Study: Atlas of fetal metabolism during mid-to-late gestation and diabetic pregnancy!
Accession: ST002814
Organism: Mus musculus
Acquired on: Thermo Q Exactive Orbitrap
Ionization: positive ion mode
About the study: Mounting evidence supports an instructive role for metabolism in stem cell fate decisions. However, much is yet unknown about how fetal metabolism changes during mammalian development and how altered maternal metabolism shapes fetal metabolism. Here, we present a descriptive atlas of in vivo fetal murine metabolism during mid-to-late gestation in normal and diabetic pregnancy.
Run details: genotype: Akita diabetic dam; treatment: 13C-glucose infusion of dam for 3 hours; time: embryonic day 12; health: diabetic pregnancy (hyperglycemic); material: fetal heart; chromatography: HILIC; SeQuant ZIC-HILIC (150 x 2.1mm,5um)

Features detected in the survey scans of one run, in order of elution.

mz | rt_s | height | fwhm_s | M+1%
181.008 | 571 | 1.3e4 | 23 | -
244.117 | 571 | 1.2e4 | 217 | -
384.220 | 571 | 9.7e3 | 67 | -
689.208 | 571 | 8.9e3 | 13 | -
538.082 | 574 | 4.9e4 | 16 | -
212.071 | 574 | 2.5e4 | 37 | -
684.253 | 574 | 2.2e4 | 26 | -
243.137 | 574 | 2.1e4 | 156 | -
318.176 | 574 | 2.0e4 | 16 | -
321.057 | 574 | 1.3e4 | 26 | -
426.990 | 574 | 1.0e4 | 13 | -
87.092 | 574 | 9.6e3 | 13 | -
185.153 | 574 | 9.1e3 | 26 | -
354.284 | 574 | 7.5e3 | 26 | -
364.064 | 577 | 2.2e5 | 20 | 18
386.046 | 577 | 4.3e4 | 20 | -
178.054 | 577 | 4.0e4 | 20 | -
183.040 | 577 | 2.9e4 | 20 | -
396.106 | 577 | 2.6e4 | 13 | -
327.596 | 577 | 1.9e4 | 13 | -
152.056 | 577 | 1.2e4 | 13 | -
206.102 | 577 | 1.0e4 | 74 | -
180.102 | 577 | 8.9e3 | 16 | -
177.050 | 581 | 1.0e5 | 20 | -
199.032 | 581 | 4.3e4 | 20 | -
200.035 | 581 | 1.7e4 | 16 | -
179.057 | 581 | 1.4e4 | 13 | -
135.048 | 581 | 1.2e4 | 16 | -
513.021 | 581 | 1.2e4 | 17 | -
250.128 | 581 | 1.0e4 | 20 | -
202.143 | 581 | 9.6e3 | 71 | -
270.180 | 581 | 8.6e3 | 196 | -
165.067 | 581 | 8.2e3 | 30 | -
226.107 | 581 | 8.0e3 | 60 | -
134.117 | 581 | 6.8e3 | 54 | -
284.083 | 584 | 2.0e5 | 20 | -
243.026 | 584 | 2.0e5 | 20 | 20
281.073 | 584 | 1.2e5 | 20 | 27
267.056 | 584 | 1.1e5 | 20 | -
289.038 | 584 | 1.1e5 | 24 | -
521.065 | 584 | 9.0e4 | 13 | 38
212.128 | 584 | 7.5e4 | 149 | -
264.046 | 584 | 7.3e4 | 20 | 24
231.035 | 584 | 6.5e4 | 20 | -
494.105 | 584 | 6.3e4 | 24 | 28
543.047 | 584 | 6.2e4 | 17 | 41
319.112 | 584 | 6.2e4 | 17 | -
242.641 | 584 | 5.2e4 | 20 | 35
249.046 | 584 | 5.2e4 | 20 | -
527.085 | 584 | 5.0e4 | 17 | -
207.005 | 584 | 4.0e4 | 20 | -
228.025 | 584 | 3.8e4 | 20 | 27
472.123 | 584 | 3.5e4 | 20 | -
549.067 | 584 | 3.4e4 | 17 | -
524.075 | 584 | 3.2e4 | 13 | -
127.039 | 584 | 3.2e4 | 20 | -
298.992 | 584 | 3.1e4 | 24 | -
246.036 | 584 | 3.1e4 | 20 | -
523.071 | 584 | 3.1e4 | 13 | -
546.057 | 584 | 2.5e4 | 13 | -
341.094 | 584 | 2.0e4 | 17 | -
565.029 | 584 | 2.0e4 | 17 | -
364.099 | 584 | 2.0e4 | 17 | -
545.054 | 584 | 2.0e4 | 13 | -
98.984 | 584 | 1.8e4 | 17 | -
431.141 | 584 | 1.7e4 | 13 | -
395.122 | 584 | 1.6e4 | 17 | -
346.030 | 584 | 9.7e3 | 17 | -
305.000 | 587 | 9.3e4 | 24 | 17
290.145 | 587 | 8.0e4 | 17 | -
286.028 | 587 | 7.9e4 | 24 | 32
508.001 | 587 | 6.8e4 | 34 | 13
375.113 | 587 | 6.5e4 | 17 | -
221.149 | 587 | 4.4e4 | 24 | -
277.102 | 587 | 4.3e4 | 14 | -
262.138 | 587 | 4.0e4 | 31 | -
212.010 | 587 | 3.0e4 | 44 | -
211.035 | 587 | 2.5e4 | 20 | -
311.020 | 587 | 2.4e4 | 20 | -
500.126 | 587 | 2.2e4 | 17 | -
360.995 | 587 | 2.1e4 | 20 | -
340.009 | 587 | 2.1e4 | 20 | -
212.120 | 587 | 1.9e4 | 27 | -
308.010 | 587 | 1.5e4 | 17 | -
326.982 | 587 | 1.5e4 | 20 | -
386.230 | 587 | 1.3e4 | 24 | -
212.068 | 587 | 1.3e4 | 60 | -
339.013 | 587 | 1.2e4 | 13 | -
320.974 | 587 | 1.1e4 | 17 | -
394.090 | 587 | 1.0e4 | 14 | -
242.157 | 587 | 9.1e3 | 553 | -
333.085 | 587 | 8.6e3 | 47 | -
280.263 | 591 | 2.2e5 | 20 | 19
304.160 | 591 | 2.0e5 | 17 | 13
276.155 | 591 | 1.6e5 | 17 | 12
131.118 | 591 | 4.1e4 | 28 | -
210.039 | 591 | 3.6e4 | 17 | -
212.179 | 591 | 2.0e4 | 31 | -
570.997 | 591 | 1.8e4 | 27 | -
298.273 | 591 | 1.7e4 | 51 | -
351.067 | 591 | 1.6e4 | 17 | -
284.285 | 591 | 1.5e4 | 34 | -
300.308 | 591 | 1.5e4 | 37 | -
402.976 | 591 | 1.4e4 | 20 | -
529.984 | 591 | 1.3e4 | 24 | -
228.170 | 591 | 1.2e4 | 24 | -
201.112 | 591 | 1.0e4 | 97 | -
170.128 | 591 | 8.7e3 | 64 | -
190.143 | 591 | 8.7e3 | 50 | -
187.096 | 591 | 8.2e3 | 50 | -
144.138 | 591 | 7.8e3 | 24 | -
151.086 | 591 | 7.7e3 | 57 | -
153.127 | 591 | 6.7e3 | 28 | -
132.077 | 595 | 1.2e5 | 24 | -
298.136 | 595 | 9.6e3 | 14 | -
146.165 | 598 | 1.7e5 | 31 | 8
327.079 | 598 | 1.4e5 | 18 | 12
290.097 | 598 | 1.2e5 | 28 | 14
193.094 | 598 | 6.7e4 | 24 | -
142.948 | 598 | 6.1e4 | 24 | -
128.953 | 598 | 4.8e4 | 24 | -
538.166 | 598 | 3.8e4 | 21 | -
243.073 | 598 | 3.4e4 | 41 | -
308.107 | 598 | 2.9e4 | 28 | -
164.930 | 598 | 2.9e4 | 24 | -
343.053 | 598 | 2.5e4 | 21 | -
144.927 | 598 | 2.0e4 | 21 | -
168.946 | 598 | 1.7e4 | 18 | -
203.955 | 598 | 1.6e4 | 34 | -
217.949 | 598 | 1.5e4 | 21 | -
202.921 | 598 | 1.5e4 | 14 | -
218.984 | 598 | 1.5e4 | 47 | -
291.067 | 598 | 1.4e4 | 54 | -
645.129 | 598 | 1.3e4 | 14 | -
198.007 | 598 | 1.1e4 | 50 | -
156.990 | 598 | 1.0e4 | 379 | -
89.108 | 598 | 1.0e4 | 27 | -
229.199 | 598 | 7.3e3 | 17 | -
209.068 | 601 | 3.9e4 | 24 | -
312.079 | 601 | 3.9e4 | 18 | -
192.050 | 601 | 2.8e4 | 17 | -
362.061 | 601 | 2.7e4 | 14 | -
256.058 | 601 | 2.7e4 | 28 | -
328.994 | 601 | 2.2e4 | 14 | -
445.164 | 601 | 1.7e4 | 28 | -
162.929 | 601 | 1.4e4 | 37 | -
265.055 | 601 | 1.2e4 | 18 | -
203.006 | 601 | 1.2e4 | 27 | -
122.006 | 601 | 1.2e4 | 44 | -
212.033 | 601 | 1.1e4 | 18 | -
175.119 | 601 | 1.0e4 | 54 | -
120.972 | 601 | 9.5e3 | 14 | -
250.050 | 605 | 2.0e5 | 34 | 8
340.080 | 605 | 9.0e4 | 17 | -
74.097 | 605 | 4.7e4 | 34 | -
212.054 | 605 | 3.3e4 | 24 | -
222.196 | 605 | 2.4e4 | 47 | -
161.092 | 605 | 8.1e3 | 31 | -
212.090 | 608 | 1.9e5 | 37 | -
291.081 | 608 | 1.6e5 | 17 | 12
147.112 | 608 | 1.4e5 | 24 | 7
313.063 | 608 | 9.9e4 | 14 | -
382.199 | 608 | 7.3e4 | 24 | 19
238.037 | 608 | 4.2e4 | 17 | -
180.044 | 608 | 3.9e4 | 119 | -
212.137 | 608 | 3.3e4 | 34 | -
143.118 | 608 | 3.0e4 | 24 | -
524.150 | 608 | 2.8e4 | 13 | -
329.037 | 608 | 2.1e4 | 13 | -
754.175 | 608 | 2.0e4 | 13 | -
246.133 | 608 | 1.8e4 | 135 | -
223.096 | 608 | 1.7e4 | 135 | -
274.175 | 608 | 1.4e4 | 34 | -
408.159 | 608 | 1.4e4 | 21 | -
236.112 | 608 | 1.3e4 | 80 | -
501.248 | 608 | 1.2e4 | 13 | -
189.123 | 608 | 1.2e4 | 94 | -
196.180 | 608 | 1.2e4 | 31 | -
326.056 | 608 | 1.1e4 | 13 | -
277.094 | 608 | 9.7e3 | 28 | -
156.980 | 608 | 8.0e3 | 31 | -
296.257 | 608 | 7.8e3 | 34 | -
204.086 | 608 | 7.5e3 | 34 | -
657.122 | 612 | 1.3e5 | 20 | 24
212.061 | 612 | 9.3e4 | 24 | -
651.108 | 612 | 8.3e4 | 20 | 32
824.245 | 612 | 6.2e4 | 17 | 35
669.077 | 612 | 5.1e4 | 20 | 57
228.195 | 612 | 4.8e4 | 175 | -
308.080 | 612 | 3.7e4 | 13 | -
673.088 | 612 | 2.7e4 | 17 | -
846.227 | 612 | 2.0e4 | 20 | -
632.131 | 612 | 2.0e4 | 13 | -
654.112 | 612 | 1.9e4 | 13 | -
643.122 | 612 | 1.8e4 | 13 | -
394.144 | 612 | 1.7e4 | 13 | -
174.160 | 612 | 1.5e4 | 84 | -
749.075 | 612 | 1.5e4 | 23 | -
257.168 | 612 | 1.3e4 | 588 | -
198.112 | 612 | 1.2e4 | 123 | -
